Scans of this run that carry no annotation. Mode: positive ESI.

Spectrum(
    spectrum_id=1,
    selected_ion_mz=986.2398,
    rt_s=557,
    mz=[167.055,239.093,240.097,299.063,300.055,301.056,355.069,357.068,359.016,986.238],
    ab=[4,8,5,14,6,5,4,4,7,100]
)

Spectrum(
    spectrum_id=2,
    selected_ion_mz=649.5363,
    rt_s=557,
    mz=[181.053,184.072,264.251,347.245,465.232,617.505,646.449,646.517,647.514,649.538],
    ab=[2,5,2,3,3,2,3,9,30,100]
)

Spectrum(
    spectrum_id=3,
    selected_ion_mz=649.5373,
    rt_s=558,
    mz=[195.100,264.265,265.269,505.363,545.412,547.455,646.500,647.388,647.524,649.537],
    ab=[3,4,2,2,2,2,10,4,36,100]
)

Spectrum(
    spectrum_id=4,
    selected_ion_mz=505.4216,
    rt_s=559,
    mz=[105.040,220.168,308.273,470.369,502.429,503.292,503.334,503.392,503.425,505.426],
    ab=[6,5,5,5,9,6,10,14,22,100]
)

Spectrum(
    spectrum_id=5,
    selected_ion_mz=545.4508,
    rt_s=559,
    mz=[142.943,184.076,505.348,542.158,542.520,543.117,543.385,543.445,543.471,545.453],
    ab=[6,8,5,7,5,5,6,33,33,100]
)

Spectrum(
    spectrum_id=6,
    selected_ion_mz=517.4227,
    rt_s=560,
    mz=[121.100,133.113,167.057,459.233,483.381,484.376,502.496,514.486,515.440,517.423],
    ab=[9,7,8,6,20,7,8,10,48,100]
)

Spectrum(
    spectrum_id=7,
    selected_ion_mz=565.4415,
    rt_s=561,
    mz=[158.957,226.952,264.266,363.232,562.384,562.456,563.233,563.372,563.465,565.442],
    ab=[2,5,2,2,2,5,3,4,17,100]
)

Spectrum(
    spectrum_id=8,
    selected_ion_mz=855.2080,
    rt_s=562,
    mz=[146.977,184.070,223.062,299.061,355.069,356.072,357.066,359.028,793.501,855.206],
    ab=[5,7,3,5,4,3,4,3,3,100]
)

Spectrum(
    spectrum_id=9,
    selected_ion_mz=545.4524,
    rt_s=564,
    mz=[193.020,216.928,246.144,473.433,501.426,506.330,542.505,543.431,543.471,545.458],
    ab=[7,8,5,6,5,5,12,18,23,100]
)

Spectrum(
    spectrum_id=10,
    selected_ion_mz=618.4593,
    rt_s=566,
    mz=[475.985,517.386,540.001,558.020,560.240,560.431,560.501,561.505,615.498,616.504],
    ab=[16,13,37,15,14,31,100,44,60,67]
)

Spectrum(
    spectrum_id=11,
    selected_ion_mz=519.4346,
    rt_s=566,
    mz=[195.065,252.264,264.268,265.240,265.272,282.287,517.342,517.393,517.422,519.438],
    ab=[3,7,38,4,8,4,7,8,10,100]
)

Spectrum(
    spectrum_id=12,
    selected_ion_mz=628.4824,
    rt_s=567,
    mz=[158.967,237.109,560.493,561.270,561.463,561.500,612.599,625.426,625.494,626.504],
    ab=[7,8,100,10,12,23,8,8,12,25]
)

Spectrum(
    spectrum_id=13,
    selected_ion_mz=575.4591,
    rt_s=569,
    mz=[139.037,164.922,275.195,474.374,533.414,572.470,572.512,573.280,573.382,573.479],
    ab=[11,10,10,7,8,15,17,11,18,100]
)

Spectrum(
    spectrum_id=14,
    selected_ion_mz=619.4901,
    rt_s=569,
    mz=[363.248,393.963,475.995,477.987,539.991,558.024,616.523,617.383,617.508,619.485],
    ab=[23,24,14,21,39,19,15,15,100,61]
)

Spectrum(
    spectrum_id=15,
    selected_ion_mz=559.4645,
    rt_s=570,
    mz=[142.934,158.963,556.427,556.526,557.372,557.415,557.458,557.495,557.549,559.469],
    ab=[9,11,6,9,8,9,27,32,10,100]
)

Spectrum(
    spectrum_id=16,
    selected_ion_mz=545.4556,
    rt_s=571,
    mz=[135.006,193.010,291.180,305.140,310.183,542.489,543.379,543.415,543.468,545.457],
    ab=[6,10,5,7,6,9,12,13,29,100]
)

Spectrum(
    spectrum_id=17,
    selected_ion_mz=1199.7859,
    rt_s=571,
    mz=[731.438,1197.705,1197.742,1199.785],
    ab=[2,6,7,100]
)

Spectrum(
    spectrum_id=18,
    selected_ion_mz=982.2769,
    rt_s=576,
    mz=[167.054,225.045,239.093,299.059,300.062,355.066,357.061,359.027,415.037,429.083],
    ab=[37,43,100,99,20,81,22,64,28,63]
)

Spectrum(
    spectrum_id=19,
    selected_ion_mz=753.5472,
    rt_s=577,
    mz=[146.981,184.075,226.952,264.253,497.229,497.309,498.293,547.453,569.455,753.546],
    ab=[11,19,10,6,5,45,8,8,11,100]
)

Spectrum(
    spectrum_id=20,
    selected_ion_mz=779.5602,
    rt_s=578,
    mz=[146.982,184.073,497.282,497.308,523.326,524.328,666.487,777.563,777.632,779.565],
    ab=[6,65,9,14,27,9,6,6,7,100]
)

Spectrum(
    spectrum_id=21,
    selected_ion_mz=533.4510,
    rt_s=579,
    mz=[134.989,135.005,181.080,206.899,270.968,283.250,465.234,530.497,531.468,533.453],
    ab=[5,12,4,4,4,4,8,7,12,100]
)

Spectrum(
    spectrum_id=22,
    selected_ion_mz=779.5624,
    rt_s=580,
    mz=[146.980,184.073,185.079,239.127,523.311,594.452,725.556,775.606,776.589,777.579],
    ab=[14,100,6,6,12,5,11,9,6,9]
)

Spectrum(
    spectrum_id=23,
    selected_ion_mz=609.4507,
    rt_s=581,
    mz=[135.001,283.261,291.226,340.201,341.210,342.212,343.198,607.462,607.503,609.447],
    ab=[5,16,9,5,100,12,6,6,8,29]
)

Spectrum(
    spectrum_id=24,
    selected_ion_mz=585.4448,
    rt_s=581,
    mz=[247.125,363.299,518.519,529.354,529.392,530.401,541.432,564.542,583.472,585.440],
    ab=[5,4,5,7,9,5,4,4,5,100]
)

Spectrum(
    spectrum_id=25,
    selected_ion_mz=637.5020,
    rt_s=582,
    mz=[184.066,223.131,226.950,283.261,311.295,634.495,634.557,635.445,635.525,637.499],
    ab=[2,3,3,8,5,4,4,3,8,100]
)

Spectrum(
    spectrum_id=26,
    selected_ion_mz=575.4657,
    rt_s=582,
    mz=[184.056,216.917,265.198,302.212,405.298,418.340,545.474,572.471,573.488,575.474],
    ab=[4,5,5,6,5,5,5,9,93,100]
)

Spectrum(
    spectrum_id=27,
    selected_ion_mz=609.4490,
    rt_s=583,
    mz=[200.952,283.261,284.264,291.218,340.210,341.213,342.212,343.209,607.484,609.452],
    ab=[6,17,9,7,5,100,19,4,11,27]
)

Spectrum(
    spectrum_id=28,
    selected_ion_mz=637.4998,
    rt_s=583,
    mz=[139.032,158.964,209.118,283.267,284.255,311.289,634.441,634.520,635.505,637.498],
    ab=[5,7,5,21,6,6,6,12,14,100]
)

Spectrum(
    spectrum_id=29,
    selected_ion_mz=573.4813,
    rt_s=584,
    mz=[158.941,204.905,314.240,554.522,556.500,570.462,571.422,571.507,573.480],
    ab=[10,5,6,6,5,11,8,29,100]
)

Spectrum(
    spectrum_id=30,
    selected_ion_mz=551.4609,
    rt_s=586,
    mz=[175.949,226.952,298.336,371.223,451.251,548.443,548.473,549.432,549.481,551.457],
    ab=[2,5,4,2,2,3,3,4,9,100]
)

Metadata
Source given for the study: animalia
Mass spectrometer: maXis
Preparation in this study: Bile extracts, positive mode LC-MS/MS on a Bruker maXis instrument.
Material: bile
Method: positive mode LC-MS/MS, maXis
Project: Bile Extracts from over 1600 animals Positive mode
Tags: Bile Acids, Animals, Bile Salts
Repository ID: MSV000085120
